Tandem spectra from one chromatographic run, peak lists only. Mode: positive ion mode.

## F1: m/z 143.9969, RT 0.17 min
High (50-100%)	84.9598	122.0192
Mid (15-50%)	120.0236	102.9702
Low (0-15%)	97.0076	79.0180	120.9807	121.9661	88.0232	78.9972	102.0130

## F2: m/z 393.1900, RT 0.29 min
High (50-100%)	219.0831
Low (0-15%)	159.0505	175.1190	219.1043	373.2778	157.1084	373.2334	388.3994	102.1039	267.2419

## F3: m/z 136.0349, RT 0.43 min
High (50-100%)	122.0192	91.0543
Mid (15-50%)	113.0189	136.0349	119.0492
Low (0-15%)	117.9598	90.9479	99.0034	76.9332	97.0077	55.9349	84.9599

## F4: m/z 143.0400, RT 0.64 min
High (50-100%)	120.0236	84.9598
Mid (15-50%)	79.0180	97.0076	102.9702
Low (0-15%)	88.0232	102.0130	120.9809	78.9972	70.0128	143.0394	72.9374

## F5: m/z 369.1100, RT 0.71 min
High (50-100%)	222.0439
Mid (15-50%)	240.0540	369.1123	56.9653
Low (0-15%)	176.0384	178.0535	204.0329	351.1021	183.0326	223.0474	196.0644	72.9599	245.0603

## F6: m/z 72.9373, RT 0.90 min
High (50-100%)	55.0547	72.9374
Mid (15-50%)	57.0577	55.9348
Low (0-15%)	56.0580

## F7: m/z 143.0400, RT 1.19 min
High (50-100%)	84.9598	120.0236
Mid (15-50%)	79.0181	88.0232	102.9703	97.0077
Low (0-15%)	120.9807	102.0131	70.0128	56.9653	72.9374	78.9973	113.9636

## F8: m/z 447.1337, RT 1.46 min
High (50-100%)	261.0543
Mid (15-50%)	279.0649
Low (0-15%)	447.1328	243.0439	430.1074	402.1118	262.0573	215.0484	192.0330	217.0648	316.0604	56.9652	284.0703	235.0748	174.0224

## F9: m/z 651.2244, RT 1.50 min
High (50-100%)	261.0544
Mid (15-50%)	447.1330	279.0665
Low (0-15%)	430.1069	523.0921	418.0933	550.1245	502.0646	243.0452	316.0599	465.9569	546.2062	203.9284

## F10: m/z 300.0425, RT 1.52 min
High (50-100%)	277.0267	131.0732
Mid (15-50%)	130.0652
Low (0-15%)	253.8809	231.0218	254.8878	217.9900	72.9373	220.0062	236.8387

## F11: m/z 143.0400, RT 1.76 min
High (50-100%)	84.9598	120.0235
Mid (15-50%)	79.0180	88.0231	102.9702	97.0076
Low (0-15%)	102.0129	120.9807	70.0128	72.9374	56.9652	113.9635	78.9972	143.0391

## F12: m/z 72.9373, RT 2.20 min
High (50-100%)	55.0548	72.9374
Mid (15-50%)	57.0578
Low (0-15%)	55.9349	56.0581

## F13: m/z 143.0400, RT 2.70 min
High (50-100%)	84.9598	120.0236
Mid (15-50%)	79.0180	88.0232	102.9702	97.0076
Low (0-15%)	102.0130	120.9808	70.0129	72.9374	113.9636	56.9653	78.9971

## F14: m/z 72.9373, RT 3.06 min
High (50-100%)	55.0547	72.9374
Mid (15-50%)	57.0578
Low (0-15%)	55.9349	56.0581	62.9901

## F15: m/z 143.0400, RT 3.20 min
High (50-100%)	120.0236	84.9598
Mid (15-50%)	79.0180	97.0076	102.9702
Low (0-15%)	88.0232	102.0129	120.9808	78.9971	70.0128	56.9653	143.0394

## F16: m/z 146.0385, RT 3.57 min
High (50-100%)	124.0149	123.9644
Mid (15-50%)	97.0076	128.9505	122.0190	120.0236	123.0228	88.9526	130.0078
Low (0-15%)	64.9275	142.0258	130.0286	88.9685	105.9537	78.9972	55.9349	118.0647

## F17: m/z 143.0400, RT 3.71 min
High (50-100%)	120.0235	84.9598	79.0180
Mid (15-50%)	88.0232	97.0076
Low (0-15%)	102.9702	70.0128	102.0129	56.9652	78.9971	143.0396	120.9807	60.9580

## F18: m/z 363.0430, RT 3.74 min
High (50-100%)	353.0586
Mid (15-50%)	363.0432	335.0473	208.0396
Low (0-15%)	323.0555	226.0498	84.9600	180.0450	250.9395	276.9040	317.0350	307.7339	232.9295	123.9297	73.1003

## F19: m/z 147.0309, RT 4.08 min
High (50-100%)	124.0148	123.9642
Mid (15-50%)	97.0075	122.0191
Low (0-15%)	142.0256	128.9510	88.9526	64.9274	147.0309	130.0079	120.0235	123.0224	105.9537	88.9680	64.9551	78.9974

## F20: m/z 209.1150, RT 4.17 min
High (50-100%)	84.9598
Mid (15-50%)	209.1150	143.9969	102.9702
Low (0-15%)	125.9863	145.0003	85.9632	120.9810	86.9557	126.9895	186.9651	149.0597

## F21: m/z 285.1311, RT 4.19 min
High (50-100%)	285.1314
Low (0-15%)	220.9055	129.1663	81.0364	64.0292

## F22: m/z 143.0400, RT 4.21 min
High (50-100%)	79.0181	120.0236	88.0232
Mid (15-50%)	84.9598	70.0129
Low (0-15%)	97.0076	56.9653	102.9703	102.0130	60.9581	78.9973

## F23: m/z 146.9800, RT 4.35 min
High (50-100%)	124.0149	123.9643
Mid (15-50%)	122.0192	97.0076
Low (0-15%)	123.0231	142.0255	88.9526	128.9507	64.9276	105.9538	120.0232	64.9552	130.0078	118.0648

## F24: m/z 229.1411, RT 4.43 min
High (50-100%)	229.1411
Low (0-15%)	109.1012	133.0961	137.8351	96.9010	224.9821	54.0851

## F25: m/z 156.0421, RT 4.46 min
High (50-100%)	113.9637	105.0730	156.0421	115.9640	72.9374
Mid (15-50%)	131.9743	56.9653	133.1043	133.9745	90.9476	74.9378	114.9657	74.0967	97.9912
Low (0-15%)	132.9763	130.0628	116.0019	73.9378	77.0420	92.9483	93.0366	91.9480	87.0625	128.0889	58.0656	74.9311

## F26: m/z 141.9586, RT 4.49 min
High (50-100%)	79.0180	88.0232	120.0235
Mid (15-50%)	70.0128
Low (0-15%)	97.0076	56.9652	118.9679	60.9580	100.0244	102.0130	72.9374

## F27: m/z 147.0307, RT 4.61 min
High (50-100%)	124.0149	123.9644
Mid (15-50%)	122.0192	97.0076
Low (0-15%)	123.0231	142.0255	88.9525	128.9509	120.0234	64.9276	147.0308	64.9550	105.9538

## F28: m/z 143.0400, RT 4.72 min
High (50-100%)	79.0180
Mid (15-50%)	88.0231	120.0235	70.0128	84.9597
Low (0-15%)	56.9652	97.0076	102.9702	60.9580

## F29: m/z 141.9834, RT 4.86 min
High (50-100%)	122.0192	79.0180
Mid (15-50%)	84.9598	88.0232	120.0235
Low (0-15%)	70.0128	97.0076	56.9652	121.9661	102.9702	60.9581	78.9972	102.0129

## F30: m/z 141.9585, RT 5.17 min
High (50-100%)	79.0180	88.0232
Mid (15-50%)	120.0236	70.0128
Low (0-15%)	56.9652	118.9675	97.0076	60.9581

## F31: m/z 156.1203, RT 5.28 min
High (50-100%)	105.0730
Mid (15-50%)	115.9640	133.1042	56.9652
Low (0-15%)	133.9745	74.9378	77.0419	93.0366	97.9912	72.9373	113.9638	128.0888	92.9482	87.0625	74.0966	116.0018	114.9651	121.0681

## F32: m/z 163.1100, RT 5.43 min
High (50-100%)	100.0243
Mid (15-50%)	118.0349	140.0297	163.1117	139.9821	82.0139
Low (0-15%)	105.0334	123.0402	116.9661	123.0802	80.9452	135.0801

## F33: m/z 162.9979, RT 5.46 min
High (50-100%)	100.0243
Mid (15-50%)	140.0297	118.0349	139.9822	105.0335	82.0138
Low (0-15%)	116.9661	123.0401	80.9452	145.0655	140.9726	141.0508	123.0797	121.0647

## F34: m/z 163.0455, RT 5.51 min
High (50-100%)	100.0243
Mid (15-50%)	118.0349	105.0335	140.0298	163.0458	139.9820	82.0138
Low (0-15%)	123.0402	116.9662	121.9572	141.0509	80.9451	140.9722

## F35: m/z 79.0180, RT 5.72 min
High (50-100%)	79.0214	63.9981
Mid (15-50%)	61.0111
Low (0-15%)	56.9652	62.0189	62.9903

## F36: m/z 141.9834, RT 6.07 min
High (50-100%)	79.0180
Mid (15-50%)	88.0231	70.0128
Low (0-15%)	56.9652	118.9673	120.0236

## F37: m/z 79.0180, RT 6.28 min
High (50-100%)	79.0214	63.9981
Mid (15-50%)	61.0111
Low (0-15%)	62.0188	56.9653

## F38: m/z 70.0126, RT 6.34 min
High (50-100%)	56.9653	66.9501

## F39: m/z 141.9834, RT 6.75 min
High (50-100%)	79.0180
Mid (15-50%)	88.0232	70.0128
Low (0-15%)	56.9652	118.9674

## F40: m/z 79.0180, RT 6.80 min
High (50-100%)	79.0214	63.9981
Mid (15-50%)	61.0111
Low (0-15%)	62.0189	62.9903	56.9652	53.0027

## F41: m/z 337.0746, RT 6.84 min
High (50-100%)	337.0732
Mid (15-50%)	232.9276
Low (0-15%)	250.9380	80.9480	84.9600

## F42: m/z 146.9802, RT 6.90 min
High (50-100%)	123.9643
Mid (15-50%)	124.0149	64.9276
Low (0-15%)	146.9804	105.9537	92.0180	122.0193	83.0129	64.9551

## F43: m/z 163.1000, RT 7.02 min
High (50-100%)	100.0243	163.0977
Mid (15-50%)	118.0348	82.0139
Low (0-15%)	123.0403	140.0299	140.9723	113.9638	141.0508	139.9819	122.0711	121.9565	136.0863

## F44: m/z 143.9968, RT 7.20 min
High (50-100%)	121.9661	122.0191
Mid (15-50%)	81.0144	62.9294	90.0196
Low (0-15%)	103.9555	84.9599	80.0160	60.9581	97.0076	72.0092	120.9649

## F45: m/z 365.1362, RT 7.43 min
High (50-100%)	365.1357
Mid (15-50%)	323.1828
Low (0-15%)	206.9288	318.9259	224.9399	188.9190	324.1894	85.8634

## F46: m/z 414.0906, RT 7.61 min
High (50-100%)	414.0925
Low (0-15%)	80.9482	346.7390	55.0867	314.3411	229.0111	98.9874	73.9138	294.2503	180.8543	55.0701

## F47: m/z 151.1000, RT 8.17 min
High (50-100%)	88.0043	111.0202	97.0096
Mid (15-50%)	115.9641
Low (0-15%)	133.9745	138.9800	87.0041	78.9989	110.0714	151.0978	113.9635	134.0711

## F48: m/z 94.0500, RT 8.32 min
High (50-100%)	71.0294
Mid (15-50%)	53.9980	54.0344	80.0346
Low (0-15%)	53.0391	62.0240	72.0281

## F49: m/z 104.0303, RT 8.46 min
High (50-100%)	58.0656
Low (0-15%)	62.9295	60.9582	64.0188

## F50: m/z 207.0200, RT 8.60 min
High (50-100%)	115.9641
Mid (15-50%)	133.9747
Low (0-15%)	184.0016	156.9908	165.9911	84.9598	116.9726

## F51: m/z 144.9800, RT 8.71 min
High (50-100%)	121.9662
Mid (15-50%)	62.9295
Low (0-15%)	144.9821	103.9556	120.9648

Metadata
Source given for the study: food fermentation metagenome
MS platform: Q Exactive
Preparation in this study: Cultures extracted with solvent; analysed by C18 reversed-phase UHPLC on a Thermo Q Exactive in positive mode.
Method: C18 RP-UHPLC positive, Q Exactive
Study: cheese cultures - Jan 2018
Tags: cheese, bacteria, fungi, untargeted
